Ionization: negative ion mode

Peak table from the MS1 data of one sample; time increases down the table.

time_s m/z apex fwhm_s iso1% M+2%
1111 270.857 1.7e1 7 - -
1111 184.883 1.5e1 14 - -
1111 352.846 1.4e1 11 - -
1112 433.648 2.6e1 13 - -
1112 443.657 2.1e1 8 - -
1113 597.554 2.4e1 21 - -
1113 187.880 1.9e1 10 - -
1113 145.892 1.7e1 23 - -
1114 593.544 2.2e1 10 - -
1114 166.882 2.0e1 10 - -
1116 398.709 2.5e1 11 - -
1116 598.555 2.3e1 13 - -
1116 405.705 2.1e1 7 - -
1116 288.772 1.8e1 10 - -
1117 270.855 1.4e1 8 - -
1118 393.818 2.2e1 13 - -
1119 357.704 2.6e1 23 - -
1119 559.603 1.7e1 11 - -
1119 460.658 1.6e1 11 - -
1120 190.884 2.7e1 6 - -
1120 377.696 2.4e1 11 - -
1120 220.821 2.2e1 8 - -
1121 402.706 2.5e1 5 - -
1121 454.665 2.4e1 16 - -
1121 163.886 2.1e1 14 - -
1121 222.825 1.7e1 12 - -
1121 438.652 1.6e1 8 - -
1121 293.761 1.4e1 12 - -
1122 312.783 2.1e1 17 - -
1122 535.707 1.8e1 11 - -
1122 752.479 1.7e1 6 - -
1122 454.759 1.6e1 8 - -
1123 446.669 2.6e1 13 - -
1123 588.575 1.9e1 8 - -
1123 554.590 1.6e1 6 - -
1124 396.813 2.2e1 19 - -
1124 439.671 2.2e1 12 - -
1124 459.745 1.6e1 5 - -
1125 521.579 1.7e1 8 - -
1126 148.895 2.3e1 15 - -
1126 216.819 1.9e1 31 - -
1126 548.587 1.5e1 11 - -
1127 451.753 1.5e1 9 - -
1127 187.881 1.5e1 11 - -
1127 518.582 1.3e1 10 - -
1128 220.825 2.3e1 6 - -
1128 447.658 2.2e1 12 - -
1128 217.821 1.7e1 11 - -
1128 219.821 1.6e1 14 - -
1128 186.882 1.1e1 7 - -
1129 444.667 2.8e1 4 - -
1129 324.744 1.7e1 13 - -
1132 306.864 1.2e1 7 - -
1133 600.586 2.1e1 9 - -
1133 184.884 1.6e1 6 - -
1134 448.670 2.7e1 8 - -
1134 270.785 1.8e1 38 - -
1134 237.859 1.0e1 7 - -
1135 309.770 2.3e1 7 - -
1136 542.694 2.7e1 12 - -
1136 358.706 2.6e1 14 - -
1136 400.699 1.9e1 7 - -
1138 143.895 2.3e1 11 - -
1138 441.664 2.2e1 13 - -
1138 304.862 1.3e1 15 - -
1139 752.494 1.8e1 7 - -
1139 188.880 1.6e1 28 - -
1139 452.758 1.5e1 17 - -
1140 187.883 1.9e1 11 - -
1140 238.860 1.7e1 8 - -
1141 296.789 2.6e1 9 - -
1141 476.660 2.3e1 10 - -
1141 202.889 2.0e1 11 - -
1141 442.670 2.0e1 9 - -
1141 239.866 1.7e1 6 - -
1141 564.706 1.1e1 9 - -
1142 256.825 1.5e1 5 - -
1142 403.697 1.4e1 11 - -
1142 415.669 1.1e1 7 - -
1143 148.898 2.6e1 15 - -
1143 515.614 1.9e1 8 - -
1143 532.710 1.8e1 14 - -
1143 685.509 1.8e1 9 - -
1143 222.821 1.7e1 13 - -
1144 142.893 1.4e1 20 - -
1144 290.774 1.3e1 11 - -
1145 275.789 1.7e1 13 - -
1145 717.478 1.6e1 9 - -
1146 219.826 2.0e1 7 - -
1146 370.717 1.9e1 11 - -
1146 459.652 1.5e1 9 - -
1146 102.930 1.4e1 15 - -
1146 400.675 1.1e1 8 - -
1147 453.663 2.3e1 21 - -
1147 246.852 1.9e1 9 - -
1147 344.838 1.7e1 9 - -
1147 270.853 1.3e1 7 - -
1148 391.810 2.2e1 29 - -
1148 607.581 1.6e1 7 - -
1149 220.827 2.2e1 13 - -
1149 419.680 1.6e1 13 - -
1149 515.607 1.6e1 8 - -
1149 408.692 1.3e1 9 - -
1150 190.885 2.5e1 9 - -
1150 272.786 2.1e1 24 - -
1150 445.670 1.8e1 7 - -
1150 405.706 1.7e1 16 - -
1151 296.782 2.4e1 18 - -
1151 166.885 2.1e1 14 - -
1152 365.707 2.7e1 15 - -
1152 512.614 1.7e1 7 - -
1153 287.770 1.0e1 6 - -
1154 270.860 2.0e1 9 - -
1154 539.585 1.1e1 8 - -
1155 296.790 2.7e1 6 - -
1155 479.656 2.3e1 8 - -
1155 218.824 1.8e1 10 - -
1155 274.787 1.4e1 6 - -
1156 202.888 2.1e1 6 - -
1156 456.666 1.8e1 11 - -
1156 248.849 1.3e1 10 - -
1157 143.891 2.0e1 11 - -
1158 359.710 2.7e1 6 - -
1158 243.853 1.9e1 5 - -
1158 216.820 1.6e1 9 - -
1158 102.931 1.3e1 9 - -
1158 288.778 1.3e1 7 - -
1159 357.708 2.0e1 12 - -
1159 429.780 2.0e1 13 - -
1159 166.891 1.5e1 9 - -
1159 454.751 1.4e1 10 - -
1160 505.597 2.7e1 11 - -
1160 389.817 1.3e1 6 - -
1161 450.674 2.4e1 12 - -
1162 429.799 1.3e1 6 - -
1163 446.656 2.1e1 6 - -
1164 190.881 2.4e1 8 - -
